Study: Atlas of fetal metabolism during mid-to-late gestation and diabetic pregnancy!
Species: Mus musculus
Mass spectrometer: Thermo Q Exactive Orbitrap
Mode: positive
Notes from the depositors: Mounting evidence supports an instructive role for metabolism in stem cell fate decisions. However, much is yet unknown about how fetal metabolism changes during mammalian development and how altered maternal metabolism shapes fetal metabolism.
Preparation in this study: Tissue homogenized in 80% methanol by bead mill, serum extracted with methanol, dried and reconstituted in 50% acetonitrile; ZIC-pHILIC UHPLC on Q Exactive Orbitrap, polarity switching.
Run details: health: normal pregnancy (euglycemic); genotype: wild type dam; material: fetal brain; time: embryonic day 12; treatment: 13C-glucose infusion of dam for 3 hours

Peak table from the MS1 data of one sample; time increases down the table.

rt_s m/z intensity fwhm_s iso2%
416 146.165 4.4e4 45 -
416 233.112 2.5e4 19 -
416 179.063 2.2e4 29 -
416 194.102 1.7e4 13 -
416 174.112 1.7e4 29 -
416 151.096 1.6e4 29 -
416 186.123 1.6e4 26 -
416 141.050 1.6e4 23 -
419 773.074 1.9e5 10 -
419 523.046 1.4e5 10 -
419 398.031 1.3e5 31 -
419 247.139 1.3e5 16 -
419 212.062 1.1e5 25 -
419 213.093 1.1e5 34 -
419 219.133 8.2e4 16 -
419 212.014 7.9e4 29 -
419 223.080 6.1e4 19 -
419 86.060 5.7e4 70 -
419 222.143 2.2e4 13 -
422 280.091 1.7e5 22 -
422 174.087 1.4e5 19 -
422 343.152 1.3e5 34 -
422 92.061 1.3e5 9 -
422 250.149 5.4e4 16 -
422 116.143 3.9e4 19 -
422 229.085 3.3e4 13 -
422 114.055 1.9e4 29 -
425 258.143 1.6e5 15 -
425 126.012 1.4e5 18 -
425 231.144 1.3e5 19 -
425 876.106 1.0e5 15 -
425 126.031 8.3e4 16 -
425 273.017 6.9e4 22 -
425 337.108 6.4e4 13 -
428 104.107 2.0e5 15 -
428 127.019 1.9e5 22 -
428 261.604 1.3e5 12 -
428 469.196 1.2e5 15 -
428 98.983 1.2e5 15 -
428 643.104 8.6e4 15 -
428 71.073 6.6e4 12 -
428 110.007 6.5e4 22 -
431 258.054 2.1e5 19 -
431 468.107 1.7e5 15 -
431 258.075 1.3e5 34 -
431 593.121 1.2e5 18 -
431 90.064 1.1e5 12 -
431 90.032 1.0e5 22 -
431 515.211 1.0e5 15 -
431 257.079 9.6e4 15 -
431 508.137 9.5e4 22 -
431 251.080 8.7e4 15 -
431 520.084 6.1e4 15 -
431 633.150 5.3e4 15 -
434 590.110 2.1e5 15 -
434 715.124 1.3e5 19 -
437 90.065 1.1e5 22 -
437 106.086 1.0e5 25 -
437 405.208 9.4e4 25 -
437 90.047 9.1e4 16 -
441 72.055 2.1e5 19 -
441 789.127 1.7e5 25 -
441 147.054 1.2e5 32 -
441 334.065 8.4e4 25 -
441 249.155 7.0e4 25 -
444 669.129 1.7e5 25 -
444 485.069 1.4e5 19 -
444 278.145 1.2e5 16 -
444 147.063 1.2e5 22 -
444 325.152 9.6e4 25 -
444 73.790 9.0e4 13 -
444 522.118 8.1e4 19 -
444 914.141 7.6e4 19 -
444 335.068 6.7e4 16 -
444 360.055 5.0e4 16 -
447 129.065 2.0e5 22 -
447 101.071 1.4e5 28 -
447 130.034 7.4e4 19 -
447 130.066 7.0e4 19 -
447 87.056 5.3e4 22 -
450 84.045 2.0e5 44 -
450 152.093 1.4e5 29 -
450 189.123 1.2e5 22 -
450 295.151 1.2e5 16 -
450 294.147 1.1e5 13 -
450 92.017 6.2e4 19 -
453 147.081 1.6e5 19 -
453 147.058 1.5e5 13 -
453 157.073 1.2e5 19 -
453 149.023 1.2e5 16 -
453 367.148 9.3e4 13 -
453 171.076 9.2e4 16 -
453 321.113 9.1e4 16 -
453 136.061 7.5e4 19 -
453 323.144 5.0e4 16 -
453 344.147 3.1e4 13 -
457 155.042 1.5e5 16 -
457 156.054 9.4e4 16 -
457 220.081 7.4e4 13 -
457 219.097 7.2e4 16 -
457 241.154 5.8e4 16 -
457 112.087 5.4e4 610 -
460 309.086 1.7e5 12 -
460 331.068 1.6e5 12 -
460 234.076 1.1e5 22 -
460 98.982 8.9e4 34 -
460 212.129 8.0e4 22 -
460 301.142 4.4e4 12 -
463 102.055 1.8e5 15 -
463 148.053 1.7e5 15 -
463 359.147 1.2e5 40 -
463 629.250 1.2e5 12 -
463 238.044 9.7e4 15 -
463 233.076 5.7e4 12 -
466 184.033 1.6e5 25 -
466 421.110 1.5e5 25 -
466 146.117 1.4e5 15 -
466 104.099 1.1e5 15 -
466 104.059 1.1e5 28 -
466 150.115 7.4e4 28 -
466 288.074 5.7e4 12 -
469 148.108 2.0e5 31 -
469 378.122 1.6e5 25 -
469 360.149 1.0e5 56 -
469 149.060 8.8e4 19 -
469 355.113 8.3e4 31 -
469 71.072 3.2e4 31 -
472 86.096 1.7e5 12 -
472 104.043 1.2e5 22 -
472 104.062 1.2e5 13 -
472 80.973 1.1e5 12 -
472 107.053 1.1e5 25 -
472 156.041 8.2e4 22 -
472 144.982 7.9e4 300 -
472 86.051 7.1e4 22 -
472 125.071 5.6e4 162 -
475 149.057 1.7e5 28 -
475 339.106 1.4e5 31 -
475 148.106 1.4e5 34 -
475 91.784 1.3e5 22 -
475 641.737 1.1e5 13 -
475 150.046 1.1e5 25 -
475 149.043 9.8e4 22 -
475 150.018 9.5e4 34 -
475 286.596 9.5e4 13 -
475 104.106 8.7e4 12 -
475 469.660 8.6e4 19 -
475 103.058 8.1e4 25 -
475 150.089 7.8e4 22 -
475 119.089 7.2e4 634 -
475 149.112 5.4e4 22 -
475 151.064 5.1e4 22 -
478 353.107 2.1e5 31 -
478 367.322 1.5e5 25 -
478 572.185 1.4e5 19 -
478 148.042 1.0e5 28 -
478 361.154 6.7e4 37 -
482 297.587 1.9e5 31 -
485 336.139 9.2e4 22 -
488 381.102 1.8e5 13 -
488 359.167 1.3e5 19 -
488 351.108 1.1e5 15 -
488 339.092 7.2e4 12 -
488 301.126 6.6e4 12 -
488 384.113 6.0e4 12 -
488 283.281 4.0e4 115 -
488 134.027 3.4e4 19 -
491 403.156 1.2e5 15 -
491 116.034 9.4e4 18 -
491 88.040 8.0e4 22 -
491 102.128 7.7e4 22 -
491 298.095 7.2e4 22 -
491 373.162 6.8e4 19 -
491 249.053 4.7e4 12 -
491 473.136 3.6e4 16 -
491 101.071 2.5e4 159 -
494 404.160 2.1e5 15 -
494 263.053 1.2e5 47 -
494 245.060 1.1e5 19 -
494 198.036 8.0e4 12 -
494 378.068 8.0e4 16 -
494 302.062 7.3e4 19 -
494 212.103 7.0e4 19 -
494 250.092 6.8e4 16 -
494 238.091 5.1e4 22 -
494 156.128 3.7e4 22 -
497 176.030 1.1e5 22 -
497 282.117 9.6e4 19 -
497 156.024 6.3e4 22 -
497 156.098 6.3e4 12 -
497 417.089 6.3e4 9 -
497 560.077 6.0e4 16 -
497 164.055 3.8e4 15 -
497 308.063 3.8e4 12 -
497 193.057 2.5e4 12 -
500 212.013 1.8e5 86 -
500 431.071 1.7e5 19 -
500 356.086 9.0e4 19 -
500 340.026 8.2e4 25 -
500 190.047 7.9e4 12 -
